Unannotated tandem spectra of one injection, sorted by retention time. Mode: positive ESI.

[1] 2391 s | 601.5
- Dominant, above 70% of base peak: 601.5
- Minor, 10-30%: 303.2, 356.4, 486.2, 583.5
- Trace, below 10%: 185.1, 265.2, 319.2, 325.1, 348.7, 360.2, 454.8, 501.6, 526.6, 529.4, 539.1, 541.2, 544.2, 557.4, 589.0, 599.8

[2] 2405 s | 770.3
- Dominant, above 70% of base peak: 770.6
- Minor, 10-30%: 487.3, 495.2, 518.4, 524.1, 578.6, 653.6, 682.2, 724.7, 726.4, 733.6, 742.4, 751.8, 752.5, 757.1
- Trace, below 10%: 246.6, 304.7, 411.5, 468.4, 500.8, 501.5, 513.5, 515.2, 522.5, 540.9, 544.1, 622.3, 659.3, 662.5, 669.5, 685.3, 704.4, 707.4, 734.6, 740.4, 741.6

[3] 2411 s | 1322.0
- Dominant, above 70% of base peak: 1090.0, 1190.0
- Major, 30-70%: 978.1
- Minor, 10-30%: 878.0, 979.0, 990.0, 1077.8, 1079.0, 1091.1, 1191.0
- Trace, below 10%: 423.2, 553.7, 643.9, 755.1, 766.9, 777.8, 852.9, 879.0, 935.7, 957.9, 965.9, 967.0, 991.1, 1057.0

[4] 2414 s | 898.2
- Dominant, above 70% of base peak: 896.7
- Minor, 10-30%: 801.3, 854.4, 880.0
- Trace, below 10%: 516.2, 526.8, 555.0, 563.4, 581.5, 585.5, 614.6, 620.1, 695.8, 731.8, 769.3, 778.6, 782.1, 784.3, 798.7, 800.5, 837.5, 839.7, 850.4, 879.1, 880.7, 882.0, 893.9

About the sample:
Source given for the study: lichen-associated bacterial communities
MS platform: Ion trap LC/MS Thermo
Preparation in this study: Bacterial extracts analysed by LC-MS on a Thermo ion trap instrument in positive ionisation mode.
This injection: method: positive mode, ion trap LC-MS
Title: lichen-associated bacterial communities extracts positive mode
